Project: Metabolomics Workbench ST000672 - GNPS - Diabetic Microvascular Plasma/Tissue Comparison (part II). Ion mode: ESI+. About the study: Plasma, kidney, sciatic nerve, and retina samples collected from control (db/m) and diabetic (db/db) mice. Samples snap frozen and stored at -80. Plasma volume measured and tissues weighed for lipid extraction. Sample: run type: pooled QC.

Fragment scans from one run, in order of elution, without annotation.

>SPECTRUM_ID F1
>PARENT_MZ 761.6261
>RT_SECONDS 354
{184.073, 446}
{185.077, 41}
{478.338, 16}
{502.506, 16}
{503.502, 11}
{520.499, 28}
{520.517, 18}
{524.310, 72}
{525.329, 19}
{597.483, 27}
{598.501, 14}
{620.493, 12}
{633.415, 24}
{653.458, 10}
{682.453, 28}
{703.570, 999}
{718.448, 10}
{759.131, 22}

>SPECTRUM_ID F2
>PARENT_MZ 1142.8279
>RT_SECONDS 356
{184.072, 77}
{666.479, 171}
{667.477, 69}
{703.550, 38}
{703.577, 340}
{704.547, 47}
{704.592, 95}
{725.557, 780}
{726.560, 265}
{727.576, 104}
{743.454, 73}
{744.488, 44}
{745.464, 29}
{778.532, 85}
{779.538, 45}
{779.564, 42}
{779.595, 40}
{780.539, 155}
{780.567, 100}
{781.543, 60}
{794.570, 30}
{802.537, 544}
{803.542, 192}
{804.533, 115}
{804.569, 94}
{806.565, 66}
{1139.136, 30}
{1142.821, 999}

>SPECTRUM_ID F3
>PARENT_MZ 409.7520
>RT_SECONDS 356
{125.004, 12}
{149.023, 142}
{150.029, 87}
{162.939, 10}
{163.013, 57}
{165.021, 21}
{167.039, 28}
{168.031, 11}
{181.022, 11}
{193.054, 11}
{205.055, 29}
{280.155, 23}
{295.176, 28}
{295.190, 16}
{295.201, 31}
{341.181, 999}
{343.195, 49}
{350.337, 21}
{392.288, 171}
{409.753, 342}

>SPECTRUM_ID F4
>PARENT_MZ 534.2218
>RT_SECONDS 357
{312.987, 147}
{325.931, 18}
{326.967, 999}
{328.983, 85}
{331.000, 74}
{346.996, 11}
{349.007, 15}
{373.043, 27}
{386.968, 13}
{391.057, 187}
{447.121, 14}
{517.206, 12}
{534.225, 89}

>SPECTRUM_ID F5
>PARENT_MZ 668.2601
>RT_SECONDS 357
{207.029, 24}
{266.996, 13}
{268.975, 12}
{281.048, 18}
{371.097, 13}
{386.967, 999}
{400.989, 15}
{401.020, 12}
{402.965, 757}
{404.982, 102}
{416.971, 11}
{420.973, 23}
{422.975, 11}
{422.989, 15}
{429.080, 13}
{446.977, 50}
{447.031, 94}
{460.952, 43}
{461.047, 18}
{463.006, 12}
{465.029, 23}
{489.070, 199}
{507.087, 99}
{520.946, 19}
{549.134, 184}
{591.179, 59}
{651.237, 51}
{668.258, 485}

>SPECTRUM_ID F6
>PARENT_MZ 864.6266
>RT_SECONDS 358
{184.074, 135}
{806.570, 999}

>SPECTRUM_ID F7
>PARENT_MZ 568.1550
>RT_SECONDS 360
{73.048, 18}
{184.075, 10}
{312.948, 17}
{319.194, 13}
{326.966, 84}
{343.017, 17}
{356.925, 15}
{358.940, 98}
{359.046, 13}
{370.940, 32}
{372.954, 404}
{386.969, 999}
{432.993, 705}
{435.011, 109}
{444.956, 21}
{446.972, 110}
{447.084, 13}
{461.952, 14}
{491.074, 11}
{491.147, 55}
{502.329, 17}
{504.995, 12}
{507.976, 11}
{521.952, 35}
{551.127, 22}
{553.350, 14}
{568.154, 491}

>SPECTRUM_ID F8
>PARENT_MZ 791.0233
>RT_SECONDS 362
{124.999, 22}
{184.073, 580}
{185.074, 28}
{369.352, 999}
{386.383, 31}
{404.391, 362}
{502.316, 28}
{503.325, 22}
{595.472, 50}
{607.473, 70}
{608.471, 86}
{619.473, 31}
{649.534, 137}
{650.518, 39}
{650.544, 55}
{654.113, 20}
{719.466, 67}
{731.468, 67}
{732.450, 39}
{732.476, 54}
{732.553, 33}
{743.464, 24}
{745.469, 25}
{757.559, 19}
{778.536, 474}
{779.538, 78}
{782.573, 582}
{783.568, 109}

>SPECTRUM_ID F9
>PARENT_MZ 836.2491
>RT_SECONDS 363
{184.072, 631}
{281.050, 298}
{326.967, 171}
{341.019, 220}
{355.072, 999}
{371.101, 240}
{388.967, 140}
{429.088, 367}
{445.121, 195}
{446.970, 169}
{462.958, 223}
{520.956, 257}
{522.951, 189}
{522.963, 203}
{582.946, 329}
{582.973, 175}
{594.932, 374}
{610.994, 386}
{628.989, 155}
{651.509, 148}
{651.534, 426}
{654.945, 186}
{655.020, 181}
{719.471, 175}
{751.557, 169}
{778.548, 152}
{804.549, 211}
{828.565, 141}

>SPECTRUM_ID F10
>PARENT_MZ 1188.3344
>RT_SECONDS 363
{184.077, 20}
{259.162, 35}
{583.490, 20}
{599.512, 23}
{621.469, 29}
{707.452, 23}
{745.480, 38}
{745.501, 31}
{766.532, 178}
{766.592, 19}
{767.546, 26}
{778.539, 26}
{779.531, 19}
{782.553, 52}
{782.587, 25}
{783.578, 26}
{788.579, 35}
{790.550, 36}
{802.540, 63}
{804.558, 413}
{805.568, 156}
{806.570, 93}
{807.588, 45}
{828.557, 215}
{828.599, 22}
{829.560, 74}
{830.571, 21}
{1188.336, 999}

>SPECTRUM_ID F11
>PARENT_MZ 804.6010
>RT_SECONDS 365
{146.982, 68}
{184.073, 210}
{414.269, 38}
{599.502, 142}
{621.484, 925}
{745.480, 999}
{801.984, 38}

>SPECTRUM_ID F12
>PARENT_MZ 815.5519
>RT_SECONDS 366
{88.123, 12}
{184.074, 397}
{185.073, 32}
{268.980, 21}
{478.318, 40}
{502.323, 25}
{619.461, 14}
{630.557, 74}
{636.897, 14}
{646.491, 19}
{674.532, 87}
{682.476, 14}
{756.479, 20}
{756.510, 10}
{756.561, 77}
{757.560, 707}
{782.555, 41}
{802.504, 18}
{802.555, 73}
{803.569, 39}
{805.551, 16}
{806.568, 999}
{806.617, 30}
{807.574, 947}
{808.552, 21}
{808.587, 48}
{808.600, 23}

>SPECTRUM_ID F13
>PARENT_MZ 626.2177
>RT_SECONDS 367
{73.049, 33}
{147.066, 28}
{191.001, 10}
{207.033, 126}
{221.085, 20}
{223.064, 270}
{248.989, 10}
{250.968, 13}
{265.021, 22}
{267.000, 285}
{268.979, 12}
{281.052, 392}
{297.084, 120}
{324.989, 19}
{339.040, 12}
{341.020, 331}
{355.071, 999}
{371.103, 900}
{415.038, 15}
{429.090, 280}
{445.122, 407}
{503.110, 27}
{519.140, 58}
{626.217, 551}

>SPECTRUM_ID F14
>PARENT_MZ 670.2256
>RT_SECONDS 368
{73.049, 12}
{252.984, 23}
{268.980, 13}
{386.970, 11}
{444.959, 11}
{446.972, 999}
{448.988, 47}
{460.952, 558}
{462.965, 12}
{464.987, 10}
{491.036, 158}
{504.958, 25}
{506.975, 12}
{509.045, 30}
{520.957, 14}
{549.078, 14}
{551.094, 100}
{593.142, 13}
{653.200, 16}
{670.224, 486}

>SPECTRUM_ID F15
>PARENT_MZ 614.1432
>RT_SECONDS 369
{239.005, 113}
{241.000, 103}
{252.984, 133}
{253.983, 87}
{254.983, 165}
{256.998, 63}
{297.050, 48}
{312.987, 196}
{326.970, 50}
{357.046, 64}
{372.955, 75}
{386.969, 558}
{432.917, 147}
{446.915, 71}
{446.939, 350}
{446.972, 439}
{447.944, 42}
{448.940, 55}
{448.970, 37}
{460.951, 357}
{462.943, 100}
{492.995, 469}
{494.999, 106}
{506.983, 45}
{507.971, 35}
{508.967, 92}
{597.109, 37}
{614.144, 999}

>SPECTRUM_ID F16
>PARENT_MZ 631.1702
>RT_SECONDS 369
{223.066, 103}
{269.995, 105}
{283.053, 150}
{284.058, 135}
{313.998, 142}
{344.020, 82}
{357.073, 224}
{358.069, 284}
{359.073, 138}
{360.065, 164}
{372.107, 115}
{374.103, 299}
{375.091, 106}
{376.096, 152}
{386.970, 81}
{387.972, 261}
{432.083, 81}
{446.948, 155}
{447.126, 116}
{447.939, 175}
{450.104, 105}
{460.957, 195}
{461.950, 618}
{507.948, 417}
{520.962, 269}
{521.956, 999}
{554.002, 263}
{567.984, 383}

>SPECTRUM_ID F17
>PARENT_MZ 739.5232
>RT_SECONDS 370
{59.066, 28}
{184.072, 64}
{387.969, 31}
{556.466, 37}
{556.507, 657}
{556.561, 25}
{598.495, 39}
{680.461, 48}
{680.497, 999}
{680.546, 124}
{737.231, 29}
{739.522, 527}

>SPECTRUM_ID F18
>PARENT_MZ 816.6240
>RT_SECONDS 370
{184.074, 673}
{185.078, 35}
{756.555, 14}
{758.570, 999}
{804.550, 20}
{806.570, 321}
{807.572, 706}
{808.572, 765}
{809.584, 289}
{810.586, 38}
{813.981, 14}

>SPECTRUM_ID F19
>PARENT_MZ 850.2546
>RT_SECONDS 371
{184.074, 33}
{207.032, 20}
{221.088, 18}
{223.062, 25}
{267.001, 51}
{281.054, 104}
{297.083, 35}
{326.972, 12}
{341.019, 122}
{355.070, 356}
{371.101, 241}
{415.032, 17}
{429.089, 138}
{445.121, 151}
{463.142, 12}
{503.103, 48}
{519.127, 21}
{577.126, 25}
{580.961, 14}
{594.923, 14}
{668.978, 8}
{790.493, 36}
{792.592, 15}
{799.179, 11}
{799.203, 8}
{806.572, 15}
{815.212, 124}
{850.251, 999}

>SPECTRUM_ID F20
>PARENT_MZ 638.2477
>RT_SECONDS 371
{223.065, 86}
{223.079, 23}
{281.052, 216}
{341.012, 82}
{386.968, 999}
{388.967, 57}
{388.988, 44}
{400.985, 71}
{402.966, 226}
{407.013, 36}
{415.004, 238}
{431.027, 45}
{446.979, 42}
{459.061, 78}
{474.992, 22}
{477.076, 59}
{491.082, 51}
{491.098, 22}
{503.110, 117}
{509.193, 52}
{517.115, 26}
{519.117, 70}
{521.105, 52}
{521.132, 92}
{561.166, 141}
{565.246, 31}
{621.312, 146}
{638.249, 452}

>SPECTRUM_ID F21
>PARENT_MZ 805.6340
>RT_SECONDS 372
{184.074, 999}
{185.078, 32}
{579.533, 40}
{621.492, 79}
{622.487, 371}
{645.481, 73}
{718.596, 123}
{745.473, 109}
{746.485, 405}
{769.481, 61}
{780.557, 40}
{782.575, 332}
{783.575, 53}

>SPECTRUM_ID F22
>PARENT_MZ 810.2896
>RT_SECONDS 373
{184.074, 999}
{185.077, 314}
{186.078, 239}
{187.081, 44}
{806.567, 61}

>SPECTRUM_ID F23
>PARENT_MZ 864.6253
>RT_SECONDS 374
{184.073, 105}
{806.570, 999}
{864.624, 187}

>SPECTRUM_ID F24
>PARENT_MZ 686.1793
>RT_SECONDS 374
{73.049, 33}
{184.074, 47}
{207.033, 79}
{223.063, 108}
{267.008, 57}
{281.054, 248}
{297.089, 68}
{326.974, 30}
{341.022, 85}
{355.072, 366}
{371.100, 276}
{386.969, 61}
{388.976, 31}
{400.981, 43}
{429.091, 66}
{447.102, 67}
{460.949, 135}
{475.009, 52}
{506.975, 181}
{520.957, 849}
{522.964, 40}
{539.007, 35}
{567.025, 61}
{567.053, 55}
{580.951, 102}
{609.088, 41}
{669.147, 43}
{686.182, 999}

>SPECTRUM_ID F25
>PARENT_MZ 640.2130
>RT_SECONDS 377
{73.050, 45}
{326.966, 164}
{386.925, 39}
{386.970, 708}
{387.967, 59}
{388.966, 286}
{400.990, 117}
{402.972, 111}
{404.967, 51}
{431.037, 47}
{433.025, 50}
{460.951, 64}
{460.996, 151}
{461.024, 224}
{461.052, 85}
{475.006, 999}
{477.006, 43}
{477.025, 73}
{489.062, 62}
{491.055, 56}
{519.069, 58}
{521.049, 48}
{521.084, 199}
{563.125, 54}
{563.146, 96}
{623.180, 42}
{623.232, 67}
{640.211, 523}

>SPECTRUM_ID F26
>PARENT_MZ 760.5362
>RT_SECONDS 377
{86.098, 25}
{125.001, 66}
{184.074, 999}
{185.077, 512}
{186.079, 267}
{497.347, 17}
{758.152, 108}

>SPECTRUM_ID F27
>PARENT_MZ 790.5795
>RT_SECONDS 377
{184.074, 354}
{339.293, 13}
{502.327, 20}
{526.329, 19}
{605.557, 66}
{649.521, 945}
{758.571, 337}
{782.571, 999}
{788.033, 14}

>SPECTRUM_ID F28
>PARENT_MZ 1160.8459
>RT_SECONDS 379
{146.981, 11}
{184.074, 194}
{502.330, 15}
{597.490, 48}
{598.489, 13}
{621.478, 24}
{622.488, 14}
{721.455, 23}
{721.488, 50}
{722.483, 70}
{745.467, 53}
{745.508, 32}
{758.570, 916}
{759.572, 387}
{759.786, 12}
{760.568, 27}
{780.554, 988}
{781.555, 592}
{781.614, 15}
{782.565, 582}
{783.550, 40}
{783.582, 124}
{784.584, 31}
{804.553, 527}
{805.557, 275}
{805.612, 12}
{806.565, 120}
{1160.843, 999}

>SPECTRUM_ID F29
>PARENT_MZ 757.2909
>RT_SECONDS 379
{184.075, 999}
{185.078, 72}
{185.855, 32}
{478.320, 25}
{496.334, 77}
{502.332, 78}
{755.178, 119}

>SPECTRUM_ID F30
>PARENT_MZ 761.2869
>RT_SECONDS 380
{125.000, 35}
{184.074, 999}
{185.077, 430}
{186.078, 292}
{187.081, 38}
{758.571, 22}
{759.153, 57}

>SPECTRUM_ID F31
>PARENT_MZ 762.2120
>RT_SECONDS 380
{125.000, 39}
{184.074, 999}
{185.077, 428}
{186.079, 428}
{187.081, 96}
{758.575, 59}
{759.566, 45}
{760.150, 44}

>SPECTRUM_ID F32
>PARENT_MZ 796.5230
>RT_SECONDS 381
{184.073, 149}
{579.533, 155}
{580.539, 999}
{613.454, 11}
{737.451, 103}
{779.564, 177}

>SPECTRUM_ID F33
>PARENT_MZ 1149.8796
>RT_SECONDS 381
{184.072, 143}
{185.078, 10}
{598.503, 12}
{721.478, 24}
{722.480, 37}
{758.570, 999}
{759.574, 695}
{760.575, 176}
{761.563, 17}
{761.592, 22}
{780.553, 196}
{781.558, 246}
{782.567, 529}
{783.575, 216}
{784.583, 67}
{784.637, 14}

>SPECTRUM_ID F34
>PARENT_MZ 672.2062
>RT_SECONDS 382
{239.005, 62}
{241.002, 47}
{252.982, 141}
{253.983, 46}
{254.982, 132}
{268.979, 65}
{270.985, 59}
{281.046, 58}
{297.047, 50}
{299.045, 58}
{312.987, 88}
{326.968, 61}
{355.071, 118}
{371.103, 104}
{386.971, 192}
{432.920, 345}
{446.936, 982}
{448.940, 52}
{460.951, 999}
{462.950, 59}
{492.997, 436}
{506.971, 717}
{508.975, 169}
{520.955, 417}
{522.954, 59}
{551.041, 59}
{553.052, 130}
{655.149, 39}

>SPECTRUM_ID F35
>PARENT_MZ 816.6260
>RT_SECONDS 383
{184.073, 145}
{758.571, 999}
{808.586, 20}
{816.619, 199}

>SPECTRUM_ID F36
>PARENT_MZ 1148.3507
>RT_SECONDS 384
{184.073, 74}
{502.327, 19}
{597.485, 50}
{721.473, 75}
{758.571, 799}
{759.574, 116}
{780.551, 999}
{781.557, 185}
{1148.338, 312}

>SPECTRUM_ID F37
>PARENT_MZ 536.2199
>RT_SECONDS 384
{73.048, 60}
{147.065, 44}
{267.002, 254}
{285.053, 95}
{298.937, 81}
{312.952, 142}
{312.988, 45}
{324.992, 148}
{326.968, 135}
{326.999, 426}
{327.035, 181}
{327.092, 94}
{341.016, 999}
{343.030, 90}
{370.944, 119}
{372.990, 286}
{373.009, 58}
{375.001, 155}
{375.018, 43}
{386.969, 509}
{387.093, 128}
{393.014, 100}
{415.030, 240}
{415.071, 330}
{459.130, 184}
{519.185, 345}
{519.211, 54}
{536.226, 148}

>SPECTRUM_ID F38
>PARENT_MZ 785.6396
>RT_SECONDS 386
{86.098, 28}
{125.000, 85}
{184.073, 999}
{185.075, 390}
{523.359, 26}
{783.080, 127}

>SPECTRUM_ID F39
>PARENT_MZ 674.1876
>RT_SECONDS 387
{252.984, 36}
{312.984, 51}
{314.983, 35}
{328.966, 40}
{372.995, 62}
{386.967, 71}
{388.970, 44}
{434.922, 163}
{446.940, 94}
{446.972, 114}
{447.940, 86}
{448.937, 345}
{460.953, 148}
{461.953, 90}
{462.949, 331}
{494.994, 150}
{506.944, 73}
{506.976, 89}
{507.982, 44}
{508.975, 262}
{510.981, 38}
{520.953, 77}
{522.953, 150}
{552.996, 79}
{553.035, 48}
{555.063, 43}
{597.061, 71}
{674.178, 999}

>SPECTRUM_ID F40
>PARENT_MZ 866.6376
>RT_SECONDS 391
{184.073, 107}
{807.577, 11}
{808.587, 999}
{866.626, 310}

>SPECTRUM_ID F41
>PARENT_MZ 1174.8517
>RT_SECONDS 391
{184.073, 155}
{502.333, 37}
{601.520, 25}
{623.504, 35}
{624.519, 27}
{721.474, 36}
{746.571, 25}
{747.499, 48}
{748.498, 38}
{758.569, 444}
{759.566, 195}
{760.577, 43}
{772.602, 23}
{780.554, 378}
{781.557, 221}
{782.563, 37}
{782.596, 24}
{783.574, 46}
{784.583, 999}
{785.588, 361}
{786.572, 22}
{806.567, 805}
{807.573, 497}
{808.590, 151}
{809.560, 19}
{831.585, 23}
{832.576, 25}
{1174.853, 928}

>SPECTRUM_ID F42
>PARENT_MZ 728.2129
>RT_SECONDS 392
{239.005, 87}
{252.945, 22}
{252.984, 461}
{254.962, 35}
{254.999, 184}
{268.978, 532}
{270.993, 288}
{286.987, 33}
{297.045, 216}
{313.041, 113}
{355.089, 96}
{446.925, 44}
{446.976, 167}
{460.953, 546}
{462.954, 21}
{506.979, 246}
{519.298, 38}
{520.955, 565}
{521.049, 23}
{522.946, 23}
{522.977, 27}
{549.089, 56}
{565.011, 33}
{567.036, 90}
{609.075, 38}
{609.136, 53}
{669.141, 40}
{728.219, 999}

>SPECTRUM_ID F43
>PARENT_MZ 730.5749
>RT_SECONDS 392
{125.001, 7}
{184.073, 216}
{252.985, 8}
{254.986, 7}
{268.976, 7}
{270.986, 14}
{297.045, 9}
{355.077, 12}
{432.914, 16}
{446.935, 36}
{448.945, 11}
{448.972, 9}
{460.951, 64}
{461.956, 11}
{462.953, 25}
{506.976, 78}
{507.976, 14}
{508.989, 13}
{520.954, 133}
{522.952, 22}
{551.022, 9}
{551.073, 8}
{569.052, 9}
{575.507, 11}
{589.521, 44}
{611.135, 5}
{695.584, 10}
{730.572, 999}

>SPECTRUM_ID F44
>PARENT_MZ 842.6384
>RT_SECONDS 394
{184.074, 119}
{659.500, 16}
{783.497, 17}
{784.586, 999}
{842.637, 196}

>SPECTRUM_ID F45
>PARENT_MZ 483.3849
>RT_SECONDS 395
{87.026, 5}
{99.027, 19}
{117.037, 234}
{143.092, 6}
{199.112, 37}
{267.270, 11}
{268.988, 9}
{400.240, 9}
{409.351, 195}
{427.366, 9}
{483.389, 999}

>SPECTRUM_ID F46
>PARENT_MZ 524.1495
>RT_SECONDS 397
{73.048, 16}
{147.066, 106}
{148.067, 14}
{149.064, 16}
{184.074, 53}
{221.079, 35}
{248.985, 25}
{266.024, 25}
{267.025, 42}
{281.030, 13}
{281.055, 330}
{282.050, 142}
{282.064, 51}
{283.048, 525}
{326.963, 28}
{327.979, 82}
{328.946, 14}
{328.961, 105}
{343.021, 84}
{387.973, 54}
{401.989, 39}
{402.959, 23}
{416.035, 40}
{417.031, 212}
{505.104, 633}
{521.958, 128}
{522.038, 18}
{524.147, 999}

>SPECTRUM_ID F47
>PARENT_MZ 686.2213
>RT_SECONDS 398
{73.049, 20}
{147.066, 23}
{207.032, 20}
{223.062, 35}
{254.985, 20}
{267.000, 113}
{281.052, 149}
{297.083, 20}
{341.019, 252}
{355.070, 666}
{357.086, 39}
{386.973, 19}
{415.041, 23}
{429.089, 409}
{431.102, 22}
{432.921, 31}
{446.941, 85}
{446.979, 30}
{447.969, 23}
{448.968, 111}
{460.955, 87}
{462.948, 68}
{492.996, 53}
{493.043, 19}
{503.111, 56}
{506.973, 24}
{508.975, 27}
{686.214, 999}

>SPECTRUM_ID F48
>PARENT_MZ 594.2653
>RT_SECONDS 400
{73.048, 16}
{267.002, 67}
{268.976, 12}
{283.036, 11}
{285.048, 27}
{326.968, 252}
{326.999, 92}
{341.018, 208}
{343.035, 57}
{370.942, 38}
{372.994, 66}
{386.970, 999}
{388.983, 40}
{390.998, 106}
{399.004, 13}
{401.025, 25}
{409.013, 12}
{415.037, 409}
{415.072, 155}
{431.071, 74}
{433.086, 83}
{451.059, 95}
{473.112, 22}
{475.132, 243}
{517.167, 26}
{577.256, 25}
{594.261, 319}

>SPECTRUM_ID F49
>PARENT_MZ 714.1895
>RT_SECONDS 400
{369.353, 20}
{446.927, 46}
{446.972, 19}
{460.961, 101}
{461.955, 16}
{462.958, 16}
{469.359, 19}
{504.911, 15}
{506.976, 390}
{519.290, 39}
{520.953, 999}
{522.955, 64}
{522.978, 34}
{524.994, 37}
{535.011, 64}
{536.919, 14}
{536.957, 24}
{548.985, 69}
{567.047, 43}
{573.516, 14}
{609.077, 18}
{613.066, 29}
{637.084, 15}
{637.118, 107}
{655.124, 19}
{697.163, 51}
{712.042, 16}
{714.198, 491}

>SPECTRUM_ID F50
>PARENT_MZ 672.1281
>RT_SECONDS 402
{236.953, 70}
{238.971, 73}
{239.004, 511}
{252.984, 634}
{255.000, 141}
{268.979, 92}
{281.047, 81}
{297.044, 217}
{299.008, 834}
{312.989, 999}
{314.999, 58}
{326.965, 289}
{356.124, 65}
{357.048, 185}
{372.995, 102}
{373.047, 44}
{386.971, 108}
{416.109, 63}
{446.928, 81}
{446.965, 138}
{460.959, 254}
{492.927, 90}
{506.948, 165}
{520.950, 508}
{551.003, 54}
{552.997, 303}
{566.981, 206}
{672.129, 627}

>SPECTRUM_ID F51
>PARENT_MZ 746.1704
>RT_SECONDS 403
{184.074, 523}
{185.074, 45}
{268.975, 26}
{355.074, 27}
{386.966, 50}
{446.935, 24}
{460.953, 103}
{506.891, 50}
{506.920, 23}
{506.945, 38}
{520.912, 47}
{520.949, 270}
{536.972, 52}
{566.937, 27}
{566.972, 449}
{580.912, 40}
{580.961, 999}
{582.964, 40}
{582.994, 43}
{594.942, 122}
{624.977, 28}
{627.035, 80}
{627.076, 34}
{669.077, 72}
{734.574, 33}
{734.594, 24}
{744.189, 55}
{746.171, 736}
